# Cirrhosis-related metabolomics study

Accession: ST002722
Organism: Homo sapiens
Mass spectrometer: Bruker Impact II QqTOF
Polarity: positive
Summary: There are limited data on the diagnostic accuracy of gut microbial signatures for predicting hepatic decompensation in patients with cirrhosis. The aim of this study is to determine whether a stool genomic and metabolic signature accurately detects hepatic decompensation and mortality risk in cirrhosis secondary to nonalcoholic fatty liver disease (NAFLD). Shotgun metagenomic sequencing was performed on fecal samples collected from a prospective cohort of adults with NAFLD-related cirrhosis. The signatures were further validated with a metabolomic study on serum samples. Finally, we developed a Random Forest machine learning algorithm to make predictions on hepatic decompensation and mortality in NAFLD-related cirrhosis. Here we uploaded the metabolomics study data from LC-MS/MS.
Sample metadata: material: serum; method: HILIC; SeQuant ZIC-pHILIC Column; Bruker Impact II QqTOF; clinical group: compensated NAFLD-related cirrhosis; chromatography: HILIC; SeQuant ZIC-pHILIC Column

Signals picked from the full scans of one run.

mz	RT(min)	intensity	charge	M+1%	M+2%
701.835	4.96	5.4e2	-	-	-
583.332	5.01	1.8e3	-	-	-
428.283	5.01	1.2e3	-	-	-
681.489	5.01	7.5e2	-	-	-
824.978	5.01	5.2e2	-	-	-
100.080	5.06	1.5e3	-	-	-
584.341	5.06	1.4e3	-	-	-
582.253	5.06	1.2e3	-	-	-
934.634	5.06	1.0e3	1	73	-
86.100	5.06	7.8e2	-	-	-
767.536	5.06	7.0e2	-	-	-
746.527	5.06	6.5e2	-	-	-
114.071	5.11	2.3e3	-	-	-
417.249	5.11	9.0e2	-	-	-
476.287	5.11	9.0e2	-	-	-
748.033	5.11	6.8e2	-	-	-
115.116	5.11	5.2e2	-	-	-
526.272	5.16	1.2e3	-	-	-
743.699	5.16	9.0e2	-	-	-
933.613	5.16	7.5e2	-	-	-
137.101	5.21	2.1e3	-	-	-
131.123	5.21	1.6e3	-	-	-
546.262	5.21	9.7e2	-	-	-
714.342	5.21	9.2e2	-	-	-
809.380	5.21	8.9e2	-	-	-
788.961	5.21	7.3e2	-	-	-
190.056	5.26	2.2e3	-	-	-
539.118	5.26	2.1e3	1	39	65
765.543	5.26	2.0e3	-	-	-
228.202	5.26	1.7e3	-	-	-
745.534	5.26	1.6e3	-	-	-
702.499	5.26	1.5e3	-	-	-
787.556	5.26	1.4e3	-	-	-
683.266	5.26	1.3e3	-	-	-
865.604	5.26	1.2e3	-	-	-
716.840	5.26	1.2e3	-	-	-
839.587	5.26	1.1e3	-	-	-
581.248	5.26	1.1e3	-	-	-
775.045	5.26	1.1e3	3	109	-
767.712	5.26	1.1e3	2	105	-
751.197	5.26	1.0e3	-	-	-
871.011	5.26	9.5e2	-	-	-
801.899	5.26	8.9e2	-	-	-
731.517	5.31	1.5e3	3	75	-
763.043	5.31	1.3e3	2	124	-
807.167	5.31	1.2e3	-	-	-
845.596	5.31	1.1e3	-	-	-
229.150	5.31	1.1e3	-	-	-
775.215	5.31	1.0e3	-	-	-
758.373	5.31	1.0e3	-	-	-
795.553	5.31	9.8e2	-	-	-
756.537	5.31	9.4e2	-	-	-
862.407	5.31	9.3e2	-	-	-
888.628	5.31	9.1e2	-	-	-
774.943	5.31	8.8e2	-	-	-
970.680	5.31	8.3e2	-	-	-
851.003	5.31	8.2e2	-	-	-
785.958	5.31	8.1e2	-	-	-
850.406	5.31	7.7e2	-	-	-
971.681	5.36	1.6e3	-	-	-
794.560	5.36	1.5e3	2	56	-
733.854	5.36	1.4e3	-	-	-
882.622	5.36	1.4e3	-	-	-
806.770	5.36	1.3e3	-	-	-
868.613	5.36	1.2e3	-	-	-
711.842	5.36	1.2e3	-	-	-
871.613	5.36	1.2e3	-	-	-
845.199	5.36	1.1e3	-	-	-
743.193	5.36	1.0e3	3	122	-
873.615	5.36	1.0e3	-	-	-
880.617	5.36	9.8e2	-	-	-
841.402	5.36	9.4e2	-	-	-
839.389	5.36	9.4e2	-	-	-
812.067	5.36	9.4e2	-	-	-
765.041	5.36	9.1e2	3	195	-
789.362	5.36	8.9e2	-	-	-
778.551	5.36	8.5e2	-	-	-
687.822	5.36	7.8e2	-	-	-
763.706	5.36	7.8e2	-	-	-
796.459	5.40	2.5e3	1	47	-
899.643	5.40	2.4e3	1	75	-
319.136	5.40	2.2e3	-	-	-
728.852	5.40	1.6e3	-	-	-
302.110	5.40	1.5e3	-	-	-
818.574	5.40	1.5e3	-	-	-
814.470	5.40	1.5e3	-	-	-
767.876	5.40	1.4e3	-	-	-
721.677	5.40	1.4e3	-	-	-
856.605	5.40	1.3e3	-	-	-
762.875	5.40	1.3e3	3	108	-
770.379	5.40	1.2e3	3	83	-
871.411	5.40	1.2e3	-	-	-
831.582	5.40	1.1e3	-	-	-
769.543	5.40	1.1e3	2	101	-
728.688	5.40	1.1e3	3	80	-
842.191	5.40	1.1e3	-	-	-
806.967	5.40	1.1e3	-	-	-
871.208	5.40	1.0e3	-	-	-
724.185	5.40	1.0e3	-	-	-
877.213	5.40	1.0e3	-	-	-
874.217	5.40	9.9e2	-	-	-
797.384	5.40	9.2e2	-	-	-
755.865	5.40	9.0e2	-	-	-
824.185	5.40	8.9e2	-	-	-
848.188	5.40	8.9e2	-	-	-
734.509	5.40	8.8e2	-	-	-
733.690	5.40	8.8e2	3	152	-
920.847	5.40	8.8e2	-	-	-
859.209	5.40	8.6e2	-	-	-
799.232	5.40	8.1e2	3	206	-
784.591	5.45	2.5e3	-	-	-
719.505	5.45	1.9e3	-	-	-
804.565	5.45	1.6e3	-	-	-
812.571	5.45	1.6e3	1	70	-
748.365	5.45	1.5e3	3	88	-
772.545	5.45	1.5e3	3	75	-
827.576	5.45	1.4e3	-	-	-
897.438	5.45	1.4e3	-	-	-
750.865	5.45	1.4e3	-	-	-
850.801	5.45	1.3e3	-	-	-
741.023	5.45	1.3e3	3	85	-
836.387	5.45	1.3e3	-	-	-
841.594	5.45	1.3e3	-	-	-
787.391	5.45	1.3e3	3	100	-
865.409	5.45	1.2e3	-	-	-
726.683	5.45	1.2e3	-	-	-
729.512	5.45	1.2e3	-	-	-
765.206	5.45	1.2e3	2	104	-
789.889	5.45	1.2e3	-	-	-
792.058	5.45	1.2e3	-	-	-
751.034	5.45	1.2e3	-	-	-
745.700	5.45	1.2e3	3	106	-
838.988	5.45	1.2e3	-	-	-
743.690	5.45	1.2e3	3	78	-
731.354	5.45	1.2e3	2	94	-
859.803	5.45	1.1e3	-	-	-
856.803	5.45	1.1e3	-	-	-
760.870	5.45	1.1e3	-	-	-
740.861	5.45	1.1e3	3	103	-
771.746	5.45	1.1e3	-	-	-
818.775	5.45	1.1e3	-	-	-
799.730	5.45	1.1e3	-	-	-
773.052	5.45	1.1e3	-	-	-
862.212	5.45	1.1e3	-	-	-
865.011	5.45	1.1e3	-	-	-
835.789	5.45	1.1e3	-	-	-
874.014	5.45	1.1e3	-	-	-
774.552	5.45	1.0e3	-	-	-
738.364	5.45	1.0e3	3	102	-
932.649	5.45	1.0e3	-	-	-
877.014	5.45	1.0e3	-	-	-
733.680	5.45	1.0e3	3	134	-
868.014	5.45	9.9e2	-	-	-
810.168	5.45	9.8e2	-	-	-
818.375	5.45	9.8e2	-	-	-
885.620	5.45	9.8e2	-	-	-
706.836	5.45	9.7e2	-	-	-
908.646	5.45	9.6e2	-	-	-
796.894	5.45	9.6e2	-	-	-
731.187	5.45	9.0e2	-	-	-
724.346	5.45	9.0e2	-	-	-
888.823	5.45	8.5e2	-	-	-
687.652	5.45	8.3e2	-	-	-
815.380	5.45	8.1e2	-	-	-
704.341	5.45	7.6e2	-	-	-
786.608	5.50	2.3e3	-	-	-
824.583	5.50	2.3e3	-	-	-
821.581	5.50	2.0e3	-	-	-
862.607	5.50	1.9e3	-	-	-
775.544	5.50	1.9e3	-	-	-
859.606	5.50	1.9e3	-	-	-
853.600	5.50	1.8e3	-	-	-
798.564	5.50	1.8e3	-	-	-
850.597	5.50	1.7e3	-	-	-
738.522	5.50	1.7e3	2	71	-
755.533	5.50	1.6e3	2	60	-
709.502	5.50	1.6e3	-	-	-
794.727	5.50	1.5e3	-	-	-
868.218	5.50	1.5e3	-	-	-
844.994	5.50	1.5e3	-	-	-
768.045	5.50	1.5e3	-	-	-
736.518	5.50	1.5e3	-	-	-
822.569	5.50	1.4e3	-	-	-
785.053	5.50	1.4e3	-	-	-
757.872	5.50	1.4e3	3	111	-
758.036	5.50	1.3e3	-	-	-
801.567	5.50	1.3e3	1	62	-
745.860	5.50	1.3e3	3	85	-
819.576	5.50	1.3e3	-	-	-
760.701	5.50	1.3e3	-	-	-
719.014	5.50	1.3e3	-	-	-
753.532	5.50	1.3e3	-	-	-
897.626	5.50	1.3e3	-	-	-
719.339	5.50	1.3e3	-	-	-
835.589	5.50	1.3e3	-	-	-
809.401	5.50	1.3e3	-	-	-
827.183	5.50	1.2e3	-	-	-
789.723	5.50	1.2e3	-	-	-
841.791	5.50	1.2e3	-	-	-
816.574	5.50	1.2e3	-	-	-
